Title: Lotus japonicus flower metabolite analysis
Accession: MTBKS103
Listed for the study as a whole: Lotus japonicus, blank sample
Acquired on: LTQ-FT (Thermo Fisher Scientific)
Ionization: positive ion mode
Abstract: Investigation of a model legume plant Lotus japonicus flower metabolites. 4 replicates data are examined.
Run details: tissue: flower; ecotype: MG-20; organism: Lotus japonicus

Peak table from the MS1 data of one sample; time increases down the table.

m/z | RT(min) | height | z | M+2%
283.175 | 27.58 | 2.1e4 | - | -
787.362 | 27.58 | 1.5e4 | - | -
1264.103 | 27.61 | 1.3e5 | - | -
421.104 | 27.61 | 4.0e4 | - | -
252.217 | 27.61 | 5.2e4 | - | -
240.181 | 27.61 | 3.2e4 | - | -
522.292 | 27.61 | 2.9e4 | - | -
631.784 | 27.61 | 2.7e4 | - | -
1306.650 | 27.62 | 6.1e4 | - | -
261.131 | 27.62 | 2.8e4 | - | -
955.485 | 27.62 | 2.5e4 | - | -
301.140 | 27.62 | 1.6e4 | - | -
279.155 | 27.64 | 4.2e4 | - | -
1283.573 | 27.64 | 1.4e5 | 1 | 29
1270.104 | 27.64 | 1.0e5 | 2 | -
1099.537 | 27.64 | 7.9e4 | 1 | -
665.283 | 27.64 | 2.6e4 | - | -
1115.532 | 27.65 | 6.3e4 | 1 | -
1278.618 | 27.65 | 6.0e4 | 2 | -
1272.582 | 27.65 | 4.5e4 | 2 | -
1254.653 | 27.65 | 1.8e4 | 1 | -
266.233 | 27.67 | 1.4e5 | 1 | -
1273.585 | 27.67 | 5.0e4 | - | -
1307.651 | 27.67 | 3.4e4 | - | -
328.234 | 27.68 | 1.2e5 | - | -
262.128 | 27.68 | 7.1e4 | - | -
1280.564 | 27.68 | 2.9e4 | 2 | -
239.149 | 27.68 | 1.8e4 | - | -
240.181 | 27.70 | 3.6e4 | - | -
256.176 | 27.70 | 3.4e4 | - | -
285.210 | 27.70 | 1.9e4 | - | -
580.291 | 27.70 | 1.8e4 | - | -
624.289 | 27.71 | 3.7e4 | - | -
1247.574 | 27.73 | 1.2e5 | 1 | 26
388.255 | 27.74 | 5.7e4 | - | -
502.265 | 27.75 | 2.0e4 | - | -
811.221 | 27.75 | 1.9e4 | - | -
811.282 | 27.79 | 3.8e4 | - | -
1122.505 | 27.79 | 2.9e4 | - | -
983.381 | 27.81 | 2.8e4 | - | -
